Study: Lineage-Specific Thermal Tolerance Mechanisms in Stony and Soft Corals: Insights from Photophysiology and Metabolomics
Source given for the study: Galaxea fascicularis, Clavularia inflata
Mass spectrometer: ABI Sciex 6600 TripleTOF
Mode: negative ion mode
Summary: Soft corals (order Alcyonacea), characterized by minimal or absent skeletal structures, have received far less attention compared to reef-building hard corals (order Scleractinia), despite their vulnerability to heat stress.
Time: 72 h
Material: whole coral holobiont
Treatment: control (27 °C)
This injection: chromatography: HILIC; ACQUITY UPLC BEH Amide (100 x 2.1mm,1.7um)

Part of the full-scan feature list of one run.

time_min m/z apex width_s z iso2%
3.11 483.309 2.8e6 11 1 -
3.11 346.024 2.4e6 2 - -
3.11 84.028 1.6e6 117 - -
3.11 161.036 1.3e6 5 - -
3.11 142.051 1.1e6 4 - -
3.11 145.015 9.5e5 7 - -
3.11 160.842 8.9e5 15 - -
3.11 308.089 8.1e5 17 - -
3.11 86.001 8.0e5 10 - -
3.12 232.971 1.2e7 3 1 44
3.12 474.344 6.9e6 3 1 -
3.12 524.336 4.7e6 3 1 32
3.12 574.215 3.8e6 3 - -
3.12 179.032 3.0e6 3 - -
3.12 522.274 2.7e6 3 - -
3.12 576.213 2.3e6 3 - -
3.12 602.302 2.2e6 3 - -
3.12 297.040 2.0e6 4 - -
3.12 522.259 1.7e6 3 - -
3.12 361.125 1.1e6 4 - -
3.12 138.031 8.2e5 30 - -
3.12 111.031 7.8e5 13 - -
3.12 126.020 7.8e5 7 - -
3.12 157.087 7.6e5 3 - -
3.12 198.041 7.5e5 23 - -
3.12 263.031 7.1e5 7 - -
3.12 725.316 6.5e5 21 - -
3.13 500.278 7.5e6 3 1 -
3.13 112.015 5.0e6 91 - -
3.13 552.310 3.3e6 3 - -
3.13 273.939 3.2e6 3 - -
3.13 275.936 2.6e6 3 - -
3.13 268.948 7.3e5 3 - -
3.14 155.911 1.1e7 4 - -
3.14 157.908 8.9e6 4 1 31
3.14 87.009 8.7e6 5 - -
3.14 156.912 2.8e6 5 - -
3.14 178.927 2.3e6 3 - -
3.14 154.934 2.2e6 5 - -
3.14 152.937 2.2e6 5 - -
3.14 168.914 1.9e6 6 - -
3.14 303.233 1.5e6 9 - -
3.14 123.902 1.4e6 21 - -
3.14 167.837 1.3e6 14 - -
3.14 209.082 1.2e6 5 - -
3.14 112.922 1.1e6 19 - -
3.14 216.981 9.0e5 24 - -
3.14 171.831 8.6e5 13 - -
3.14 161.842 7.5e5 5 - -
3.14 159.845 7.4e5 5 - -
3.14 156.931 7.0e5 3 - -
3.15 98.025 4.4e6 52 - -
3.15 182.930 3.0e6 3 - -
3.15 176.981 2.7e6 15 - -
3.15 436.283 2.0e6 3 - -
3.15 127.015 1.8e6 54 - -
3.15 180.924 1.7e6 4 - -
3.15 205.946 1.5e6 3 - -
3.15 169.834 1.4e6 12 - -
3.15 170.911 1.4e6 5 - -
3.15 184.927 1.3e6 3 - -
3.15 194.956 9.9e5 16 - -
3.15 155.036 6.9e5 84 - -
3.16 192.959 2.8e6 15 - -
3.16 135.895 2.7e6 13 - -
3.16 100.004 2.2e6 195 - -
3.16 246.990 1.3e6 3 - -
3.16 178.978 1.3e6 16 - -
3.16 132.900 1.2e6 12 - -
3.16 86.001 1.1e6 33 - -
3.16 522.393 1.0e6 3 - -
3.16 124.999 9.3e5 111 - -
3.17 107.025 8.7e6 3 1 -
3.17 89.014 7.0e6 28 - -
3.17 103.015 4.4e6 77 - -
3.17 153.067 2.3e6 7 - -
3.17 279.970 2.3e6 4 - -
3.17 226.972 1.1e6 3 - -
3.17 110.961 8.7e5 3 - -
3.17 256.946 8.6e5 3 - -
3.17 136.976 8.0e5 3 - -
3.17 142.026 6.5e5 19 - -
3.18 276.995 3.4e6 3 1 11
3.18 508.378 2.3e6 4 - -
3.18 655.519 2.0e6 4 1 -
3.18 216.987 1.7e6 3 - -
3.18 153.869 1.6e6 7 - -
3.18 292.973 1.5e6 4 - -
3.18 118.965 1.4e6 54 - -
3.18 94.030 1.4e6 7 - -
3.18 582.414 1.1e6 3 - -
3.18 155.866 9.7e5 9 - -
3.18 133.041 8.5e5 135 - -
3.18 73.041 8.3e5 185 - -
3.18 141.895 6.7e5 23 - -
3.19 151.015 1.2e7 3 1 -
3.19 124.004 7.9e5 5 - -
3.20 99.020 1.3e7 35 - -
3.20 551.383 1.2e7 3 1 -
3.20 544.354 7.6e6 3 1 35
3.20 82.041 5.8e6 13 - -
3.20 476.351 1.9e6 3 - -
3.20 139.897 1.3e6 23 - -
3.20 283.264 7.2e5 30 - -
3.20 308.089 7.0e5 4 - -
3.20 71.279 6.7e5 3 - -
3.22 106.041 1.1e7 10 - -
3.22 580.399 2.9e6 3 1 -
3.22 627.487 2.9e6 4 1 26
3.22 113.036 2.5e6 267 - -
3.22 506.362 2.5e6 3 - -
3.22 255.233 1.4e6 60 - -
3.22 423.288 1.1e6 3 - -
3.23 480.346 1.1e7 3 1 -
3.23 554.383 5.8e6 4 1 -
3.23 122.036 2.5e6 131 - -
3.23 500.279 2.5e6 3 - -
3.23 537.368 1.7e6 3 - -
3.23 462.336 1.3e6 3 - -
3.23 181.034 1.1e6 5 - -
3.23 530.339 1.0e6 3 - -
3.23 227.075 8.4e5 7 - -
3.23 121.052 8.1e5 123 - -
3.23 506.326 8.0e5 3 - -
3.24 299.034 1.9e6 5 - -
3.24 213.025 1.8e6 3 - -
3.24 229.003 1.5e6 3 - -
3.24 149.036 6.8e5 22 - -
3.25 87.009 4.9e6 17 - -
3.25 115.051 2.6e6 255 - -
3.25 192.030 1.9e6 20 - -
3.25 939.510 7.7e5 4 1 -
3.25 139.051 7.0e5 128 - -
3.25 161.995 6.9e5 62 - -
3.26 106.041 1.2e7 7 - -
3.26 120.057 2.6e6 123 - -
3.26 540.367 2.2e6 3 - -
3.26 86.025 1.1e6 88 - -
3.26 169.052 8.6e5 130 - -
3.26 523.352 7.4e5 3 - -
3.27 478.294 5.3e6 3 1 -
3.27 109.041 2.7e6 185 - -
3.27 434.304 1.1e6 3 - -
3.27 480.310 8.0e5 9 - -
3.27 121.041 7.8e5 95 - -
3.28 164.047 8.8e5 121 - -
3.29 124.052 2.5e6 83 - -
3.29 119.036 1.8e6 117 - -
3.29 160.025 1.6e6 3 - -
3.30 166.041 6.9e5 63 - -
3.32 452.315 6.3e6 3 1 -
3.32 425.375 5.1e6 3 1 -
3.32 671.514 3.8e6 4 1 -
3.32 136.052 1.1e6 182 - -
3.32 143.071 9.7e5 4 - -
3.33 156.057 1.1e6 91 - -
3.33 161.010 7.2e5 56 - -
3.34 657.498 1.1e7 4 1 12
3.34 135.020 9.1e6 84 1 -
3.34 82.041 5.5e6 19 - -
3.34 134.036 2.7e6 123 - -
3.34 142.041 1.8e6 92 - -
3.34 144.057 9.6e5 93 - -
3.35 108.020 4.5e6 121 - -
3.35 411.359 3.1e6 3 1 -
3.35 195.067 2.0e6 6 - -
3.35 643.482 1.7e6 3 1 -
3.35 438.299 1.7e6 3 - -
3.35 88.015 8.4e5 185 - -
3.36 117.046 7.4e5 87 - -
3.36 160.052 6.7e5 91 - -
3.37 397.344 8.4e6 3 1 -
3.38 105.046 3.4e6 76 - -
3.38 480.310 9.2e5 5 - -
3.38 264.055 7.6e5 5 - -
3.39 99.020 1.1e7 9 - -
3.39 79.030 1.0e7 27 - -
3.39 122.000 1.8e6 106 - -
3.39 258.955 9.2e5 3 - -
3.39 301.042 8.9e5 3 - -
3.39 125.036 8.3e5 72 - -
3.39 148.052 6.8e5 144 - -
3.40 93.009 7.7e6 15 - -
3.40 494.222 7.5e5 8 - -
3.41 907.571 2.1e6 4 1 -
3.41 479.326 1.2e6 5 - -
3.41 317.078 7.2e5 48 - -
3.43 267.047 9.6e5 49 - -
3.43 893.555 7.5e5 3 1 -
3.44 879.539 9.1e5 4 1 -
3.44 725.376 8.6e5 3 - -
3.45 450.336 6.4e6 3 1 -
3.45 309.101 1.3e6 4 - -
3.46 133.052 1.7e6 121 - -
3.47 256.023 3.7e6 4 1 36
3.47 112.004 8.4e5 7 - -
3.47 230.024 8.1e5 3 - -
3.48 436.320 1.2e6 3 - -
3.48 174.044 1.1e6 63 - -
3.48 263.114 7.5e5 4 - -
